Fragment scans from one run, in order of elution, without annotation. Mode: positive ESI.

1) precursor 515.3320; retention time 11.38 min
TOP (>50%): 515.3364 | HIGH (15-50%): 135.0920 / 261.2073 | MID (4-15%): 457.3727 / 259.0714 / 107.9760 / 497.3247 / 474.2343 / 475.2492 / 469.1940 / 434.3799 / 286.1359 / 345.2095 / 413.2478

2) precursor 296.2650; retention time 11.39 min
TOP (>50%): 214.2172 | MID (4-15%): 215.2216 / 102.0918 / 256.2589 / 88.0760 | LOW (<4%): 256.2708 / 102.0968 / 119.0919

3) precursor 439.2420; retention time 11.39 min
TOP (>50%): 327.1438 | MID (4-15%): 281.1399 / 328.1464 / 399.2369 / 271.0816 / 323.1823 | LOW (<4%): 253.0768 / 268.1368 / 328.1329 / 207.0609 / 103.0790 / 383.2000 / 271.0737 / 211.0552

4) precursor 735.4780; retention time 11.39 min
TOP (>50%): 735.4864 | LOW (<4%): 552.3879 / 541.1721 / 436.1292 / 567.8786 / 730.6425 / 689.2896 / 280.0980 / 595.4644 / 415.1714 / 525.2629 / 383.2932 / 693.1966 / 594.1916

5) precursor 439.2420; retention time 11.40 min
TOP (>50%): 327.1425 | MID (4-15%): 281.1375 / 328.1417 / 253.0694 | LOW (<4%): 225.0754 / 383.2052 / 271.0707 / 327.1671 / 323.1782 / 151.0015 / 271.0851 / 207.0580 / 181.0839 / 384.2224

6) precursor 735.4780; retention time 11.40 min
TOP (>50%): 713.3007 / 595.4720 / 240.2841 / 623.2848 / 671.1404 | HIGH (15-50%): 717.3684 / 367.9234 / 679.5736 / 721.3091 / 251.1889 / 337.2718 / 447.3446 / 478.2430 / 669.4164

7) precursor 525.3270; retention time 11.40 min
TOP (>50%): 452.2746 / 238.1470 / 89.0623 | HIGH (15-50%): 272.1708 / 479.3006 / 247.1695 / 215.1169 / 304.2169 / 383.1543 / 494.4294 / 231.1628 / 133.0883 / 274.1172 / 485.3274

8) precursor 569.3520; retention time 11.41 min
TOP (>50%): 133.0865 / 551.3487 | HIGH (15-50%): 149.1049 / 399.3304 / 522.4081 / 470.7585 / 354.3389 / 497.3863 / 549.3226 / 556.5767 / 498.3212 / 444.2977 / 489.3571 / 528.2910

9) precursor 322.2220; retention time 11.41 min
TOP (>50%): 322.2240 | HIGH (15-50%): 81.0490 / 233.1159 / 282.2290 / 225.1669 / 225.1375 / 133.1070 / 190.1289 / 253.1470 / 302.2369 / 233.0722 / 264.0555 / 189.0593 / 307.1947

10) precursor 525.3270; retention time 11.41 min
TOP (>50%): 484.1928 / 256.2868 / 356.2879 / 89.0665 / 267.2144 / 297.2846 / 256.2648 / 358.1633 / 133.0828 / 283.1841 / 319.2981 / 401.2081 / 487.3443 | HIGH (15-50%): 206.1681

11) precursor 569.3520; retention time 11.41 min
TOP (>50%): 177.1140 / 232.1711 / 369.0572 / 495.2813 | HIGH (15-50%): 401.7784 / 552.4106 / 281.1148 / 222.1435 / 233.1196 / 315.9173 / 345.1762 / 552.5684 / 89.0627 / 509.3614

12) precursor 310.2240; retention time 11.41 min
TOP (>50%): 270.2820 / 169.1133 | HIGH (15-50%): 97.1000 / 134.0928 / 200.1419 / 105.0746 / 270.2918 / 270.2551 / 117.0786 / 95.0878 / 85.0615 / 223.1336 / 95.0564 / 240.1436

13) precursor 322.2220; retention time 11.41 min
TOP (>50%): 322.2174 / 95.0954 | HIGH (15-50%): 179.0754 / 322.2252 / 240.2130 / 219.1445 / 135.0225 / 129.0790 / 246.1355 / 306.1961 / 137.0953 / 199.9751 / 168.9812 / 239.2258

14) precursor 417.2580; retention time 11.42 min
TOP (>50%): 129.0191 | HIGH (15-50%): 139.0027 / 185.0794 | MID (4-15%): 157.0131 / 185.0929 / 111.0073 / 377.2058 / 159.1168 / 139.0126 / 239.0124 / 346.7946 / 213.0773 / 377.2505 | LOW (<4%): 140.0057

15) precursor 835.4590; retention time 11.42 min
TOP (>50%): 499.5197 / 695.4859 / 579.2650 / 668.2895 / 411.8708 / 737.8838 / 819.0923 / 463.8018 / 502.5650 / 510.7632 / 817.1002 / 512.9180 / 796.1488 / 298.8237

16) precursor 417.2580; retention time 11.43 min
TOP (>50%): 129.0192 | HIGH (15-50%): 139.0038 / 185.0811 | MID (4-15%): 111.0078 / 130.0184 / 186.0824 / 211.1051 / 149.0244 | LOW (<4%): 175.0246 / 130.0236 / 344.3375 / 247.1540 / 62.9826 / 253.1023

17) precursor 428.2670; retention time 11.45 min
TOP (>50%): 239.1807 / 317.1345 / 171.1229 / 411.3526 / 159.1319 / 100.1101 / 301.2271 / 387.1703 / 393.3629 / 175.9625 / 129.0106 / 339.1479 / 343.2543 / 232.1818

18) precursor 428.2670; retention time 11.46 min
TOP (>50%): 317.1526 / 387.1752 / 387.2978 | HIGH (15-50%): 189.0161 / 301.1456 / 301.1363 / 387.2175 / 127.0462 / 389.2661 / 125.0981 / 388.2783 / 103.0635 / 147.1228 / 247.1697

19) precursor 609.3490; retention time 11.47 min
TOP (>50%): 609.3510 | HIGH (15-50%): 463.3084 / 479.3373 | MID (4-15%): 575.3501 / 354.1353 / 399.2516 / 274.0813 / 501.3149 / 505.3463 / 478.3076 / 103.0246 / 218.1364 / 574.5566 / 300.0612

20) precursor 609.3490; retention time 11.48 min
TOP (>50%): 463.3038 / 122.0695 / 463.3217 / 211.0981 / 469.3688 / 282.0586 / 283.1700 / 365.1562 | HIGH (15-50%): 365.2560 / 382.6638 / 581.0604 / 163.1475 / 247.1933 / 517.2231

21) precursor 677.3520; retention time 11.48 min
TOP (>50%): 505.3510 | HIGH (15-50%): 677.3432 / 458.2478 / 287.1971 / 227.1309 | MID (4-15%): 184.0780 / 117.0998 / 591.0513 / 147.0796 / 195.0110 / 620.9112 / 535.4982 / 89.0613 / 506.3670

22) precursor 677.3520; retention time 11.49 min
TOP (>50%): 505.3551 | HIGH (15-50%): 506.3555 / 283.1703 / 351.1082 | MID (4-15%): 518.3353 / 227.1276 / 371.2341 / 505.3319 / 195.0029 / 319.2293 / 637.2676 / 654.1645 / 344.2560 / 381.0613

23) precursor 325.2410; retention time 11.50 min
TOP (>50%): 284.3000 / 284.2899 / 191.1818 | HIGH (15-50%): 81.0708 / 285.2228 / 256.1626 / 285.1037 / 110.1087 / 130.1243 / 263.0951 / 282.1007 / 228.2387 / 199.0831 / 81.0792

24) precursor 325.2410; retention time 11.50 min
TOP (>50%): 284.2943 | HIGH (15-50%): 285.1052 / 95.0878 / 215.8883 / 276.2782 / 123.1241 / 128.9822 / 193.8862 / 203.1141 / 234.1213 / 265.1348 / 254.1975 / 121.1017 / 151.1549

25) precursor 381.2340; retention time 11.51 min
TOP (>50%): 340.2648 / 167.0501 / 307.1077 / 374.1339 / 255.1595 / 338.2564 / 224.1250 / 342.2000 / 121.1085 | HIGH (15-50%): 109.1030 / 213.0680 / 221.1217 / 335.1916 / 341.2804

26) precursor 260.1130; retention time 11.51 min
TOP (>50%): 245.1182 | MID (4-15%): 244.1304 / 246.1269 / 145.1003 / 230.0829 / 131.0492 / 65.0397 / 186.0716 / 258.1247 / 81.0762 / 146.0640 / 245.0831 / 164.1012 / 201.1680

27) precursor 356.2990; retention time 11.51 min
TOP (>50%): 356.2951 / 254.1146 | HIGH (15-50%): 214.1815 / 340.2229 / 266.1308 / 187.1247 / 130.9825 / 209.1677 / 243.1721 / 210.1309 / 340.2518 / 255.8758 / 121.1032 / 158.1561

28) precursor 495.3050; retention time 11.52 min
TOP (>50%): 495.3037 / 133.0853 | HIGH (15-50%): 89.0600 / 339.2136 / 477.3413 / 212.2428 / 89.0657 / 141.0901 / 241.1434 | MID (4-15%): 283.1784 / 455.1715 / 141.1693 / 427.2402 / 177.1189

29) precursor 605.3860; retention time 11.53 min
TOP (>50%): 605.3924 | MID (4-15%): 587.3223 / 564.3948 / 546.4424 / 349.2575 / 427.1603 | LOW (<4%): 107.0507 / 241.1605 / 221.0101 / 457.1231 / 458.3096 / 482.0515 / 403.2289 / 559.2817

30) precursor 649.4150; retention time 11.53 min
TOP (>50%): 195.0073 / 272.8027 / 255.0567 / 474.2278 / 532.3105 | HIGH (15-50%): 127.1190 / 158.0131 / 469.3455 / 477.3651 / 281.1261 / 443.3464 / 602.3830 / 608.3696 / 113.1070

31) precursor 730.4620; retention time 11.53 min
TOP (>50%): 562.3541 / 264.1626 / 690.3094 / 655.4925 / 603.7440 / 547.9337 / 301.2648 / 319.1392 / 527.2593 / 692.3312 / 645.1429 / 443.2870 / 391.1918 / 681.2493

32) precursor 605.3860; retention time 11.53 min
TOP (>50%): 603.3758 / 320.9288 / 424.9019 / 235.1798 / 251.1131 / 437.2136 / 564.3586 / 173.0812 | HIGH (15-50%): 336.1476 / 494.2672 / 229.0435 / 333.1803 / 345.2291 / 389.2565

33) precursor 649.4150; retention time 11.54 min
TOP (>50%): 477.3531 / 293.1244 / 532.2903 | HIGH (15-50%): 572.3268 / 606.3964 / 493.2695 / 532.8283 / 263.1365 / 561.7898 / 369.1794 / 509.4072 / 509.4272 / 631.2408 / 249.9483

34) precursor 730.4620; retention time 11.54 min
TOP (>50%): 377.3896 / 695.4153 / 449.2032 / 712.1987 / 618.8445 / 725.7646 / 727.4321 / 573.0302 / 586.4946 / 645.3703 / 123.1159 / 190.1225 / 427.2113 / 597.1308

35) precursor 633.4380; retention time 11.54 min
TOP (>50%): 398.3196 / 278.1482 / 297.1746 / 235.0431 / 240.0907 / 194.0811 / 389.2524 / 621.3869 | HIGH (15-50%): 260.2319 / 366.9825 / 589.4220 / 219.1378 / 441.2946 / 552.2845

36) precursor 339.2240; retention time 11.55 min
TOP (>50%): 177.1690 / 145.0700 / 109.1031 / 294.1228 / 177.1745 | HIGH (15-50%): 323.2463 / 293.1072 / 124.0761 / 227.1203 / 280.1535 / 163.1512 / 266.1185 / 321.2360 / 322.1754

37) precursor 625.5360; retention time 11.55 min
TOP (>50%): 365.3189 / 115.0869 | HIGH (15-50%): 383.3313 / 347.3113 | MID (4-15%): 384.3221 / 607.5574 / 70.0665 / 607.5372 / 111.1132 / 371.1603 / 440.3513 / 443.3270 / 480.0692 / 595.5439

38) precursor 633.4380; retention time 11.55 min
TOP (>50%): 301.2475 / 499.3492 / 421.2176 / 418.0634 / 593.3456 | HIGH (15-50%): 299.1956 / 496.9927 / 525.3429 / 419.1748 / 280.1389 / 624.0236 / 144.0744 / 175.1093 / 377.2165

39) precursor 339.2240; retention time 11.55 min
TOP (>50%): 123.1176 / 227.1599 / 183.1199 / 93.0682 / 81.0762 / 164.1602 | HIGH (15-50%): 321.1426 / 265.1184 / 198.1334 / 215.1461 / 321.3046 / 77.0119 / 201.0248 / 241.1425

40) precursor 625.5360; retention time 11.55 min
TOP (>50%): 365.3193 / 383.3282 | HIGH (15-50%): 115.0866 / 357.3117 | MID (4-15%): 607.5455 / 505.3009 / 367.3004 / 384.3249 / 341.7627 / 115.0783 / 347.3015 / 593.0336 / 366.3094 / 606.3882

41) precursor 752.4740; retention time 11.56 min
TOP (>50%): 590.3950 | HIGH (15-50%): 528.2393 / 633.2636 / 232.1624 / 591.8092 / 735.4620 / 175.0637 / 606.3705 / 647.4772 / 485.7689 / 717.4379 / 559.3603 / 222.1841 / 509.9890

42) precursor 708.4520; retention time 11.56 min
TOP (>50%): 538.3481 / 624.2522 / 650.3777 / 115.0829 / 535.3112 / 410.4749 / 155.0886 | HIGH (15-50%): 590.5781 / 336.2393 / 418.0657 / 430.3504 / 458.2306 / 479.1468 / 523.2275

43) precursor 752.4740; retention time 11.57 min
TOP (>50%): 387.0395 / 573.0506 / 546.2696 / 712.3508 / 667.2372 / 393.1820 / 733.7947 | HIGH (15-50%): 463.0336 / 559.8131 / 466.9855 / 694.3204 / 276.8123 / 735.5547 / 298.1534

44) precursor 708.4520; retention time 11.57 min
TOP (>50%): 576.3350 / 322.2530 / 669.1450 / 563.9710 | HIGH (15-50%): 649.4639 / 483.2466 / 269.1167 / 627.9630 / 542.0826 / 349.2515 / 545.3923 / 667.1398 / 174.1211 / 682.3206

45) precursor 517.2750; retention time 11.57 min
TOP (>50%): 477.2967 / 374.3175 | HIGH (15-50%): 204.1476 / 481.3094 / 476.3148 / 316.2279 / 477.3294 / 290.1225 / 472.2706 / 322.2038 / 103.0354 / 250.1789 / 500.2918 / 298.2241

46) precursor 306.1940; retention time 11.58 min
TOP (>50%): 249.1576 | HIGH (15-50%): 235.1512 / 138.0996 / 248.1474 / 95.0888 / 290.1939 / 250.1582 / 277.1882 / 123.0862 / 109.0972 / 207.1212 / 220.1588 / 91.0624 / 225.0910

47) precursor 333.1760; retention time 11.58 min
TOP (>50%): 217.1045 / 292.2139 / 175.0521 / 189.1754 / 204.0944 / 316.2155 / 304.1765 | HIGH (15-50%): 196.1100 / 167.0580 / 217.0462 / 231.1281 / 174.1345 / 276.1778 / 163.1162

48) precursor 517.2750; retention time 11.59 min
TOP (>50%): 477.3032 / 306.0988 / 413.1411 / 251.0974 / 356.6774 / 476.2346 / 237.1664 / 500.4955 / 435.2178 / 500.4786 / 339.0920 / 476.2490 | HIGH (15-50%): 173.0166 / 233.1400

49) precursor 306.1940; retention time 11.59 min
TOP (>50%): 264.1867 / 249.1653 / 277.1011 / 83.0500 | HIGH (15-50%): 263.1703 / 249.1110 / 250.1457 / 262.0675 / 144.9968 / 95.0921 / 143.0510 / 262.1722 / 234.1304 / 237.1198

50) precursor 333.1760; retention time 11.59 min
TOP (>50%): 175.0597 | HIGH (15-50%): 176.0720 / 161.0458 / 287.1807 / 140.0677 / 189.0730 / 154.9821 / 92.0543 / 166.0518 / 251.2222 / 287.1551 / 239.1794 / 223.1424 / 292.2113

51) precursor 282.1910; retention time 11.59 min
TOP (>50%): 134.0973 | HIGH (15-50%): 211.1344 | MID (4-15%): 211.1474 / 135.0998 / 210.1287 | LOW (<4%): 210.1382 / 106.0661 / 79.0550 / 93.0606 / 212.1403 / 97.0659 / 109.1020 / 93.0712 / 170.0988

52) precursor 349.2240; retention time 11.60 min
TOP (>50%): 97.0686 / 249.1745 / 238.1606 / 120.0952 / 191.1859 / 291.1556 / 97.9572 | HIGH (15-50%): 307.1721 / 310.9476 / 109.1008 / 278.1942 / 287.0868 / 119.0851 / 147.1141

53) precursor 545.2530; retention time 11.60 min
TOP (>50%): 504.3192 | HIGH (15-50%): 465.1053 / 504.4600 / 463.1968 / 407.2172 / 505.3143 | MID (4-15%): 233.0964 / 481.2723 / 465.3044 / 528.3387 / 96.9256 / 503.3366 / 370.2905 / 419.0592

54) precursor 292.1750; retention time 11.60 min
TOP (>50%): 235.1381 / 263.1717 / 236.1453 / 250.1515 / 222.1358 / 209.1140 / 210.1399 / 208.1103 | HIGH (15-50%): 249.1483 / 208.1188 / 221.1109 / 264.1727 / 215.0374 / 207.1101

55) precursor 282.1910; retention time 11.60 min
TOP (>50%): 134.0970 | HIGH (15-50%): 211.1369 | MID (4-15%): 210.1279 | LOW (<4%): 212.1418 / 135.0989 / 170.0938 / 106.0673 / 135.1075 / 170.1012 / 85.0309

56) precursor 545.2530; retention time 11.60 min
TOP (>50%): 504.3142 / 505.3240 | HIGH (15-50%): 504.3358 / 504.2846 / 446.2964 / 463.1874 | MID (4-15%): 499.3001 / 319.2312 / 100.1222 / 505.2950 / 214.0853 / 445.1433 / 505.2085 / 503.3268

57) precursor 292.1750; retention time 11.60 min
TOP (>50%): 221.1191 / 208.1111 / 222.1263 | HIGH (15-50%): 263.1678 / 235.1367 / 237.1519 / 292.1707 / 236.1475 / 250.1509 / 278.1001 / 277.1880 / 277.0936 / 222.1360 / 201.0540

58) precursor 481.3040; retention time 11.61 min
TOP (>50%): 441.2975 | HIGH (15-50%): 395.3354 / 175.0829 / 426.2600 / 283.1900 / 399.1862 / 307.2532 / 318.1585 / 435.2406 | MID (4-15%): 131.0903 / 435.2571 / 156.0590 / 330.1077 / 297.2280

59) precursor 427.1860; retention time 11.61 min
TOP (>50%): 311.1729 / 386.2664 / 225.1559 / 142.9336 / 386.1754 / 385.3522 / 91.0605 / 359.2180 / 371.2090 / 331.1998 | HIGH (15-50%): 387.1732 / 301.2188 / 387.2578 / 197.0521

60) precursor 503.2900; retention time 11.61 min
TOP (>50%): 194.1188 / 463.2798 | HIGH (15-50%): 418.3404 / 252.2004 / 435.1780 / 463.3433 / 414.2364 / 414.3497 / 360.2940 / 400.3438 / 122.1070 / 209.1175 | MID (4-15%): 228.1332 / 467.4143

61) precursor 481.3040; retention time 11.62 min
TOP (>50%): 441.2967 | HIGH (15-50%): 399.1929 / 441.2542 | MID (4-15%): 369.1384 / 377.3111 / 162.1355 / 377.3250 / 441.3422 / 129.1032 / 321.1896 / 423.3158 / 251.1783 / 227.1929 / 238.1812

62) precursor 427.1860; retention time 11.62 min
TOP (>50%): 409.1608 / 149.1045 / 386.2271 / 142.9421 / 386.2542 / 134.1010 / 323.3613 / 133.1086 | HIGH (15-50%): 164.9358 / 310.3151 / 359.2306 / 210.1594 / 212.0481 / 303.2253

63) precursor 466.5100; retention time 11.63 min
TOP (>50%): 427.2115 | HIGH (15-50%): 427.2951 | MID (4-15%): 385.1836 / 109.1035 / 403.2826 / 426.2843 / 321.2398 / 303.1718 / 427.3141 / 116.0517 / 256.1772 / 351.2252 / 392.7139 / 386.1775

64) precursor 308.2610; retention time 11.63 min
TOP (>50%): 236.1468 / 111.0758 / 98.9809 / 163.0693 / 135.0411 / 213.1395 / 156.1717 / 264.1823 / 219.1134 | HIGH (15-50%): 72.0409 / 123.1219 / 236.1165 / 98.0608 / 131.0858

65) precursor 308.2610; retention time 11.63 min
TOP (>50%): 111.1181 / 128.1040 / 181.0604 / 140.0495 / 135.1124 / 83.0855 / 184.1237 / 225.8711 / 140.1122 / 185.1087 / 239.1505 / 114.0962 / 225.1528 | HIGH (15-50%): 95.0907

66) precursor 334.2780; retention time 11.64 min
TOP (>50%): 81.0694 / 109.1002 / 95.0866 | HIGH (15-50%): 95.0936 / 149.1334 / 96.0903 / 163.1525 / 93.0669 / 123.1184 / 159.1144 / 105.0734 / 135.1125 / 173.1396 / 119.0914

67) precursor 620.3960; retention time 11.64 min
TOP (>50%): 491.3359 / 144.0716 / 514.8400 / 473.4608 / 177.0975 / 516.8770 / 472.3557 / 505.3239 / 523.3223 | HIGH (15-50%): 277.2285 / 594.0648 / 233.1754 / 247.1884 / 549.4044

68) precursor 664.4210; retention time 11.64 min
TOP (>50%): 177.1388 / 595.3653 / 641.3882 / 556.7468 / 402.8658 / 534.9506 / 655.4914 | HIGH (15-50%): 481.9666 / 368.1662 / 494.7755 / 556.6908 / 424.6759 / 538.2816 / 577.7374

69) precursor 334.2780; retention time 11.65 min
TOP (>50%): 109.1010 / 95.0867 | HIGH (15-50%): 93.0729 / 81.0687 / 123.1212 / 135.1231 / 123.1156 / 107.0869 / 133.1015 / 121.1012 / 147.1151 / 219.2220 | MID (4-15%): 317.2821 / 77.0387

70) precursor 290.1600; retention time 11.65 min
TOP (>50%): 275.1751 / 207.1012 / 208.1165 / 234.1295 / 207.0297 / 207.1140 / 140.0674 | HIGH (15-50%): 114.9874 / 276.1671 / 207.1239 / 244.1268 / 262.1625 / 248.1478 / 245.1680

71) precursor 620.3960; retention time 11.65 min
TOP (>50%): 620.3969 | MID (4-15%): 324.1932 / 454.7643 / 259.1189 / 231.1511 / 559.3755 / 579.9918 / 535.4925 / 392.2539 / 171.1439 / 327.1879 / 468.3154 / 579.6326 / 339.2220

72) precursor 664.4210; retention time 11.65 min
TOP (>50%): 664.4254 | MID (4-15%): 559.3160 / 281.0569 / 547.2265 / 392.1592 / 171.9830 / 139.0354 / 208.0856 / 493.3296 / 509.3433 / 536.4002 / 605.3640 / 647.3569 / 392.2023

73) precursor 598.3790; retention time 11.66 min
TOP (>50%): 510.4575 / 89.0569 / 509.4482 / 497.2921 / 130.0747 / 147.1069 / 275.0938 / 529.4117 / 117.0960 / 406.2102 / 580.4505 / 71.0835 / 177.1143 / 513.2028

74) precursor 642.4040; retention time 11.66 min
TOP (>50%): 214.1224 / 164.9351 / 380.4265 / 570.3450 / 525.2316 / 448.1244 / 384.1806 / 510.7666 / 616.1954 / 87.0506 / 403.3001 / 580.4505 | HIGH (15-50%): 472.3014 / 605.5188

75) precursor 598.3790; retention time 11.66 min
TOP (>50%): 558.2980 / 264.1891 / 117.0947 / 509.4699 / 97.0702 / 375.3475 / 509.4935 | HIGH (15-50%): 457.3497 / 286.2590 / 510.4794 / 542.3019 / 562.6004 / 302.8418 / 519.3030

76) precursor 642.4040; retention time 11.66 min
TOP (>50%): 207.1408 / 197.0793 / 115.0781 / 307.2247 / 368.2876 / 241.7825 / 281.2426 / 579.3575 / 590.6816 / 89.0620 / 511.6836 / 581.4209 / 602.3087 / 546.3055

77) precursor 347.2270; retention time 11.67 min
TOP (>50%): 135.0800 | HIGH (15-50%): 318.2204 / 301.2622 / 133.0732 / 147.1206 | MID (4-15%): 191.1405 / 305.2679 / 291.1934 / 148.0370 / 149.0904 / 203.0971 / 149.1038 / 123.0861 / 149.0433

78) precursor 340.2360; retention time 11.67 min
TOP (>50%): 258.1805 / 258.1919 / 120.0475 / 258.2015 | HIGH (15-50%): 285.1215 / 177.1288 / 310.1615 / 70.0287 / 136.0503 / 140.9842 / 287.0893 / 197.0796 / 95.0923 / 225.1273

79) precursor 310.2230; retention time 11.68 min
TOP (>50%): 229.2451 / 200.1488 / 253.1909 / 224.1438 / 215.1784 | HIGH (15-50%): 228.2301 / 220.1309 / 280.1071 / 133.1017 / 228.0924 / 100.9778 / 223.1346 / 280.2113 / 135.1092

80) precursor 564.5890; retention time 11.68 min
TOP (>50%): 441.8124 / 441.7939 / 526.3782 / 266.1541 / 175.1385 | HIGH (15-50%): 207.1176 / 99.1249 / 140.0714 / 442.8087 / 186.1289 / 529.4951 / 373.1520 / 440.0056 / 196.1091

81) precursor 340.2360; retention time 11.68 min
TOP (>50%): 258.1866 | HIGH (15-50%): 120.0521 / 120.0434 / 134.1030 | MID (4-15%): 152.1024 / 216.1391 / 81.0700 / 223.1439 / 256.1697 / 125.1387 / 323.1826 / 115.0646 / 185.1399 / 109.1015

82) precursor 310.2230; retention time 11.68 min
TOP (>50%): 228.2335 / 184.8242 | HIGH (15-50%): 262.7608 / 170.1059 / 270.2745 / 185.1215 / 106.0759 / 72.0421 / 107.0823 / 181.0545 / 280.1544 / 252.0813 / 225.1467 / 255.0760

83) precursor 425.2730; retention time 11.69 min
TOP (>50%): 385.1876 / 289.1968 / 385.2526 | HIGH (15-50%): 205.1574 / 134.0984 / 147.1332 / 199.9927 / 411.3101 / 365.2273 / 384.2511 / 292.1368 / 385.2822 / 162.1074 / 184.0323

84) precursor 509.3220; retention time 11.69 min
TOP (>50%): 337.3752 / 201.1527 | HIGH (15-50%): 198.1549 / 487.3243 / 437.4126 / 375.2277 / 241.9763 / 152.0673 / 462.3908 / 491.3742 / 392.3158 / 243.0252 / 301.2797 / 121.1003

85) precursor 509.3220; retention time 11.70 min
TOP (>50%): 451.2114 / 482.3136 / 341.1859 / 209.0994 / 451.2996 | HIGH (15-50%): 353.1109 / 169.1586 / 222.1540 / 379.3195 / 440.5193 / 177.1060 / 487.3300 / 311.3498 / 494.4275

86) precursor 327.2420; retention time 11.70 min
TOP (>50%): 109.1028 | HIGH (15-50%): 95.0854 / 129.0737 / 111.1199 / 81.0677 / 157.0954 / 286.1019 / 159.0874 / 297.1297 / 67.0546 / 86.1021 / 97.1057 / 281.2296 / 298.1769

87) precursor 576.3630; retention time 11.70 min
TOP (>50%): 191.1172 / 439.3183 / 298.0550 | HIGH (15-50%): 241.2260 / 321.0699 / 225.1084 / 299.2064 / 117.0947 / 541.3766 / 387.2011 / 450.3261 / 333.0328 / 367.1432 / 495.2224

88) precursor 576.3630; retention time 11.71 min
TOP (>50%): 537.2417 / 295.3152 / 496.8305 / 123.0921 / 536.3377 / 419.2397 | HIGH (15-50%): 265.1740 / 454.8999 / 326.9669 / 299.9623 / 447.9872 / 231.0300 / 401.2164 / 507.3446

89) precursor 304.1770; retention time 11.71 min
TOP (>50%): 194.0995 / 220.1176 / 141.0761 / 288.1812 / 210.1312 / 274.1669 / 225.1752 / 259.1371 / 234.1308 | HIGH (15-50%): 221.1190 / 248.1432 / 191.0901 / 181.0992 / 246.1144

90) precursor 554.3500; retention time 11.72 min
TOP (>50%): 237.1508 / 362.2510 / 257.2509 / 284.2963 / 515.3770 / 90.0652 / 419.2792 / 421.4973 / 157.1188 / 517.4202 / 434.6945 / 147.1073 / 219.1115 / 341.2488

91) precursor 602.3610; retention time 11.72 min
TOP (>50%): 164.0119 / 461.3520 | HIGH (15-50%): 439.3847 / 120.9709 / 439.3718 / 440.3774 | MID (4-15%): 479.3756 / 559.3270 / 462.3510 / 406.7418 / 194.1190 / 435.2178 / 483.2762 / 250.1835

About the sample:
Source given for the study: cover crops
Preparation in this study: Root exudates analyzed by UPLC coupled to Xevo G2-XS Q-TOF mass spectrometer in fast DDA mode.
Run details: material: root exudate
Study: CoverCrop RootExudates LCMS/MS DDA
